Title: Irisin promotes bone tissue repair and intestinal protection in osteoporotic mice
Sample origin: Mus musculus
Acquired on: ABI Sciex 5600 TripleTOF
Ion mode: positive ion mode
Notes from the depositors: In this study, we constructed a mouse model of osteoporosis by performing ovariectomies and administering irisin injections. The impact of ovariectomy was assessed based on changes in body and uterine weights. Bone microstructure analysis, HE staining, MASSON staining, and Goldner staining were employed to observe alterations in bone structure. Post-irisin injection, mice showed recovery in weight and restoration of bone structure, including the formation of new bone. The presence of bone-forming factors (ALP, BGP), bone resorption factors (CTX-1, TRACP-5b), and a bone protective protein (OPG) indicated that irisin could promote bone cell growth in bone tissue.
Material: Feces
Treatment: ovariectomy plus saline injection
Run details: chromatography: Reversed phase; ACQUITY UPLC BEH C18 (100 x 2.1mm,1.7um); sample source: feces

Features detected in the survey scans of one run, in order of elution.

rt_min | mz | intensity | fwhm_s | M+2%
3.83 | 320.2433 | 4.7e6 | 7 | -
3.83 | 139.1118 | 3.1e6 | 505 | -
3.83 | 514.2838 | 2.1e6 | 5 | -
3.83 | 292.2273 | 1.4e6 | 7 | -
3.84 | 225.0153 | 8.6e6 | 5 | 7
3.84 | 498.3253 | 5.7e6 | 11 | -
3.84 | 152.0166 | 1.7e6 | 7 | -
3.84 | 273.1486 | 9.4e5 | 19 | -
3.84 | 289.1549 | 9.0e5 | 7 | -
3.84 | 185.1176 | 8.7e5 | 8 | -
3.85 | 285.0760 | 6.1e6 | 5 | -
3.85 | 393.3114 | 3.6e6 | 5 | -
3.85 | 288.2536 | 1.7e6 | 5 | -
3.85 | 259.0967 | 1.3e6 | 5 | -
3.85 | 110.5220 | 9.1e5 | 81 | -
3.86 | 180.1021 | 7.3e6 | 5 | -
3.86 | 305.1861 | 5.2e6 | 4 | -
3.86 | 849.5727 | 3.3e6 | 4 | -
3.86 | 442.3170 | 2.5e6 | 6 | -
3.86 | 252.6354 | 2.2e6 | 6 | -
3.86 | 343.2635 | 1.6e6 | 6 | -
3.87 | 391.2751 | 1.0e6 | 7 | -
3.89 | 248.1680 | 6.5e6 | 4 | -
3.89 | 470.2294 | 2.5e6 | 6 | -
3.89 | 501.3191 | 1.6e6 | 10 | -
3.89 | 231.1420 | 1.3e6 | 4 | -
3.90 | 375.2280 | 3.0e6 | 5 | -
3.90 | 257.1748 | 1.3e6 | 9 | -
3.92 | 437.3016 | 6.0e6 | 13 | -
3.92 | 464.2839 | 2.5e6 | 4 | -
3.92 | 417.2026 | 1.3e6 | 9 | -
3.92 | 417.2750 | 1.2e6 | 13 | -
3.92 | 430.2259 | 8.5e5 | 13 | -
3.93 | 219.1744 | 6.2e6 | 12 | -
3.93 | 401.3380 | 5.7e6 | 4 | -
3.93 | 393.2753 | 5.5e6 | 4 | -
3.93 | 496.2732 | 1.5e6 | 5 | -
3.93 | 363.1920 | 1.5e6 | 8 | -
3.93 | 553.2827 | 1.3e6 | 5 | -
3.95 | 360.2207 | 7.2e6 | 4 | -
3.96 | 111.0394 | 2.9e6 | 110 | -
3.96 | 494.3110 | 2.0e6 | 7 | -
3.96 | 351.2321 | 1.8e6 | 17 | -
3.96 | 384.2857 | 1.6e6 | 11 | -
3.96 | 247.1330 | 1.2e6 | 6 | -
3.96 | 349.2012 | 1.2e6 | 8 | -
3.97 | 452.3361 | 1.1e6 | 8 | -
3.97 | 381.2389 | 9.5e5 | 8 | -
3.98 | 257.1534 | 1.3e6 | 5 | -
3.99 | 266.1025 | 8.7e5 | 6 | -
3.99 | 430.2955 | 8.7e5 | 6 | -
4.00 | 419.2906 | 3.9e6 | 17 | -
4.00 | 416.2550 | 3.4e6 | 4 | -
4.00 | 549.3439 | 3.0e6 | 4 | -
4.00 | 463.3053 | 2.1e6 | 28 | -
4.00 | 445.2948 | 2.1e6 | 66 | -
4.00 | 547.3280 | 1.9e6 | 6 | -
4.00 | 448.3062 | 1.6e6 | 4 | -
4.00 | 337.1072 | 1.2e6 | 5 | -
4.02 | 167.0703 | 3.1e6 | 47 | -
4.02 | 334.2589 | 2.1e6 | 5 | -
4.02 | 399.1443 | 1.8e6 | 19 | -
4.02 | 242.1387 | 1.6e6 | 7 | -
4.02 | 608.3162 | 1.5e6 | 13 | -
4.02 | 309.0870 | 1.1e6 | 3 | -
4.02 | 438.2853 | 1.0e6 | 13 | -
4.02 | 109.0226 | 9.5e5 | 36 | -
4.02 | 425.3030 | 8.6e5 | 18 | -
4.02 | 301.2160 | 8.5e5 | 12 | -
4.03 | 154.9904 | 3.7e6 | 146 | -
4.03 | 446.3116 | 1.1e6 | 6 | -
4.03 | 361.2014 | 1.0e6 | 6 | -
4.04 | 220.2060 | 4.8e6 | 5 | -
4.04 | 341.2478 | 2.4e6 | 19 | -
4.04 | 427.2443 | 1.5e6 | 5 | -
4.04 | 436.2362 | 1.4e6 | 7 | -
4.04 | 372.2894 | 1.2e6 | 12 | -
4.04 | 288.2534 | 9.1e5 | 6 | -
4.05 | 435.3474 | 3.6e6 | 12 | -
4.05 | 357.1336 | 1.1e6 | 59 | -
4.05 | 365.2076 | 1.1e6 | 5 | -
4.05 | 181.0859 | 1.0e6 | 47 | -
4.06 | 432.2417 | 3.0e6 | 18 | -
4.06 | 557.3436 | 2.9e6 | 7 | -
4.06 | 417.1544 | 2.7e6 | 33 | -
4.06 | 242.2115 | 1.6e6 | 4 | -
4.06 | 247.2405 | 1.6e6 | 4 | -
4.06 | 401.1600 | 1.5e6 | 22 | -
4.06 | 260.0375 | 1.3e6 | 4 | -
4.06 | 371.1493 | 1.3e6 | 30 | -
4.06 | 254.1903 | 1.2e6 | 5 | -
4.06 | 402.2849 | 1.0e6 | 8 | -
4.06 | 514.3199 | 9.9e5 | 16 | -
4.07 | 423.2743 | 7.8e6 | 34 | -
4.07 | 209.0808 | 7.5e6 | 35 | -
4.07 | 449.3266 | 7.3e6 | 17 | -
4.07 | 327.2319 | 6.9e6 | 9 | -
4.07 | 453.2990 | 2.3e6 | 10 | -
4.07 | 163.0753 | 2.2e6 | 63 | -
4.07 | 333.1335 | 2.1e6 | 22 | -
